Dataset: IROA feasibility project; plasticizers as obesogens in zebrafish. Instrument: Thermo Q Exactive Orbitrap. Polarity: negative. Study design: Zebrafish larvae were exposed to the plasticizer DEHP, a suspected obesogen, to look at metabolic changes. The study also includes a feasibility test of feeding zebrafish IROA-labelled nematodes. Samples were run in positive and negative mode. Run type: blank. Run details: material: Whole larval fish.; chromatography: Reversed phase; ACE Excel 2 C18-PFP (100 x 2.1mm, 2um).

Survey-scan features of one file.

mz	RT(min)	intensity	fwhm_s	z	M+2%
112.989	11.67	5.8e4	11	-	-
227.165	11.67	3.4e4	3	1	-
223.134	11.69	4.0e4	2	1	-
85.004	11.69	1.4e5	10	-	-
331.249	11.71	3.5e4	5	1	-
446.906	11.72	2.0e4	57	-	-
91.030	11.75	2.1e4	10	-	-
112.979	11.75	2.0e4	3	-	-
310.930	11.76	4.5e4	55	-	-
92.007	11.77	7.9e4	4	-	-
93.008	11.77	3.6e4	5	-	-
87.008	11.77	2.5e4	152	-	-
311.185	11.78	9.3e4	2	1	-
193.087	11.78	8.2e4	3	1	-
253.181	11.82	2.6e4	2	1	-
313.165	11.82	2.5e4	3	1	-
325.202	11.83	3.3e4	3	1	-
90.998	11.84	2.4e4	15	-	-
237.150	11.84	1.7e4	3	1	-
112.979	11.85	1.8e4	1	-	-
85.004	11.85	1.4e5	5	-	-
241.145	11.85	2.6e4	9	1	-
93.008	11.87	3.6e4	8	-	-
347.161	11.87	7.8e4	3	1	-
207.139	11.87	7.7e4	2	1	-
273.087	11.87	4.0e4	2	1	-
201.992	11.87	5.3e4	3	1	35
104.954	11.89	1.1e5	198	-	-
112.989	11.89	6.4e4	5	-	-
92.928	11.89	5.0e4	3	-	-
94.925	11.89	3.7e4	1	-	-
112.979	11.89	1.7e4	2	-	-
331.248	11.89	4.0e4	3	1	-
307.156	11.90	3.1e4	3	1	-
329.196	11.90	2.1e4	2	1	-
91.030	11.91	2.2e4	16	-	-
305.081	11.93	2.4e4	3	1	-
117.019	11.94	3.0e4	3	-	-
112.989	11.96	5.5e4	2	-	-
314.161	11.96	5.2e4	3	1	-
240.088	11.96	3.5e4	3	-	-
197.082	11.96	2.4e4	2	-	-
92.007	11.96	8.0e4	13	-	-
100.004	11.96	1.8e4	31	-	-
368.976	11.97	5.9e4	3	1	-
85.004	12.00	1.4e5	9	-	-
251.132	12.00	2.8e4	3	1	-
90.999	12.00	2.3e4	10	-	-
183.103	12.01	2.9e4	3	-	-
377.159	12.01	2.2e4	3	1	-
253.144	12.01	2.3e4	3	1	-
257.176	12.02	1.1e5	2	1	-
412.966	12.02	4.8e4	3	-	-
201.150	12.02	1.8e4	3	-	-
297.208	12.05	1.6e4	3	1	-
112.998	12.06	5.7e4	6	-	-
213.056	12.06	1.7e4	2	-	-
92.007	12.07	8.4e4	1	-	-
191.108	12.07	3.0e4	2	-	-
166.051	12.07	1.7e4	4	-	-
279.160	12.08	3.9e4	3	1	-
91.030	12.08	2.4e4	9	-	-
82.971	12.09	1.6e4	110	-	-
211.134	12.10	2.0e4	3	-	-
199.133	12.10	1.7e4	3	-	-
85.004	12.11	1.4e5	3	-	-
236.141	12.11	6.8e4	3	1	-
177.092	12.11	3.8e4	3	-	-
236.105	12.12	8.1e4	3	1	-
221.154	12.12	6.2e4	3	1	-
429.151	12.12	4.3e4	2	1	-
329.153	12.12	4.0e4	3	1	36
220.146	12.12	3.4e4	3	-	-
273.207	12.12	3.8e4	3	1	-
351.133	12.12	2.9e4	2	1	29
92.007	12.13	8.0e4	3	-	-
83.024	12.13	6.4e4	7	-	-
395.243	12.13	4.4e4	3	1	-
431.220	12.14	2.0e4	2	1	15
90.998	12.15	2.1e4	3	-	-
169.124	12.17	3.2e4	3	-	-
112.998	12.18	5.6e4	6	-	-
377.159	12.18	5.5e4	2	1	-
85.004	12.21	1.4e5	6	-	-
307.156	12.22	2.9e4	3	1	-
480.955	12.22	1.7e4	3	-	-
92.007	12.23	8.2e4	8	-	-
346.974	12.23	5.1e4	3	1	-
243.196	12.24	5.5e4	2	1	-
283.191	12.26	3.9e4	6	1	-
93.008	12.26	3.8e4	31	-	-
90.998	12.26	2.4e4	11	-	-
435.296	12.27	2.6e4	2	-	-
231.932	12.27	2.0e4	205	-	-
287.222	12.28	3.1e4	2	1	-
92.007	12.30	8.1e4	4	-	-
355.177	12.31	2.2e4	3	-	-
112.989	12.33	6.3e4	6	-	-
343.213	12.34	5.7e4	3	1	-
435.296	12.34	1.1e5	2	1	5
425.268	12.35	2.6e4	3	1	50
307.156	12.35	2.4e4	3	-	-
94.980	12.35	1.7e4	50	-	-
313.239	12.36	3.0e4	8	1	-
309.170	12.37	9.9e4	5	1	-
90.999	12.38	2.3e4	10	-	-
112.989	12.40	6.2e4	5	-	-
431.183	12.40	2.3e4	2	1	-
277.181	12.42	4.5e4	3	1	-
287.223	12.43	3.4e4	3	1	-
91.030	12.44	2.5e4	9	-	-
341.234	12.45	3.8e4	3	1	-
146.966	12.47	7.7e4	57	-	-
285.206	12.48	3.4e4	3	1	-
100.004	12.48	1.6e4	105	-	-
197.963	12.48	4.2e4	62	-	-
271.192	12.50	6.7e4	2	1	-
83.024	12.51	6.7e4	7	-	-
333.134	12.51	4.5e4	3	1	-
377.159	12.51	2.1e4	3	-	-
96.960	12.52	3.5e4	122	-	-
297.152	12.52	6.9e4	10	-	-
488.240	12.52	3.5e4	5	-	-
315.254	12.53	2.7e4	3	1	-
437.241	12.54	7.2e4	3	1	-
785.476	12.54	6.9e4	2	1	42
85.004	12.55	1.4e5	16	-	-
91.030	12.55	2.5e4	6	-	-
128.959	12.55	1.9e4	149	-	-
92.007	12.55	8.6e4	4	-	-
90.999	12.60	2.1e4	6	-	-
307.115	12.61	7.3e4	3	1	-
195.139	12.61	3.6e4	3	1	-
324.106	12.61	2.6e4	3	1	-
113.016	12.61	1.7e4	121	-	-
255.197	12.63	8.9e4	3	1	-
92.007	12.63	7.8e4	3	-	-
112.998	12.64	5.1e4	4	-	-
171.139	12.65	6.5e4	3	1	-
207.139	12.65	1.6e4	3	-	-
301.097	12.66	2.7e4	3	1	-
215.165	12.66	2.1e4	2	-	-
333.169	12.68	1.9e4	2	1	-
379.175	12.68	2.0e4	2	1	-
297.152	12.69	5.5e4	5	1	-
329.233	12.71	3.4e4	9	1	-
315.254	12.71	1.2e5	3	1	-
90.998	12.72	2.2e4	5	-	-
239.129	12.74	7.0e4	3	1	-
205.123	12.74	1.7e4	3	-	-
92.007	12.74	8.1e4	8	-	-
84.990	12.74	1.6e4	122	-	-
93.008	12.76	3.5e4	27	-	-
423.135	12.76	1.7e4	2	-	-
429.151	12.76	6.6e4	3	1	-
351.134	12.76	5.2e4	3	1	34
329.153	12.76	4.9e4	3	1	33
91.030	12.76	3.1e4	13	-	-
378.155	12.76	2.7e4	3	1	-
193.160	12.76	2.3e4	2	-	-
497.139	12.76	2.1e4	3	1	-
85.004	12.78	1.4e5	17	-	-
257.211	12.78	1.8e4	2	-	-
92.025	12.78	1.2e5	81	-	-
383.241	12.79	3.5e4	2	1	-
227.072	12.79	1.6e4	4	-	-
91.022	12.80	6.0e4	3	-	-
349.055	12.80	4.1e4	3	1	45
297.047	12.80	3.0e4	3	1	-
359.085	12.80	2.9e4	3	1	17
91.030	12.80	2.6e4	32	-	-
112.998	12.80	5.4e4	6	-	-
89.024	12.81	2.4e4	249	-	-
183.139	12.82	2.0e4	3	-	-
92.007	12.83	7.6e4	3	-	-
112.989	12.85	6.7e4	8	-	-
335.051	12.85	6.2e4	2	1	-
309.175	12.87	1.5e5	3	1	-
92.025	12.90	1.2e5	30	-	-
249.149	12.91	6.5e4	2	1	-
311.170	12.94	1.1e5	12	1	-
112.979	12.94	2.2e4	4	-	-
85.004	12.94	1.3e5	7	-	-
249.113	12.94	1.0e5	2	1	-
194.082	12.95	1.9e4	3	-	-
263.166	12.95	1.0e5	3	1	-
92.007	12.95	8.3e4	7	-	-
85.004	12.96	1.3e5	2	-	-
112.998	12.96	5.1e4	2	-	-
451.230	12.96	2.5e4	2	1	-
383.241	12.96	1.4e5	3	1	4
112.989	12.96	5.7e4	5	-	-
351.230	12.96	4.3e4	3	1	25
373.213	12.96	1.8e4	2	-	-
285.206	12.97	3.8e4	3	1	-
295.156	12.99	1.6e5	3	1	-
363.143	12.99	1.9e4	2	1	-
220.147	12.99	1.9e4	2	1	-
85.004	13.00	1.2e5	3	-	-
353.201	13.00	8.4e4	3	1	-
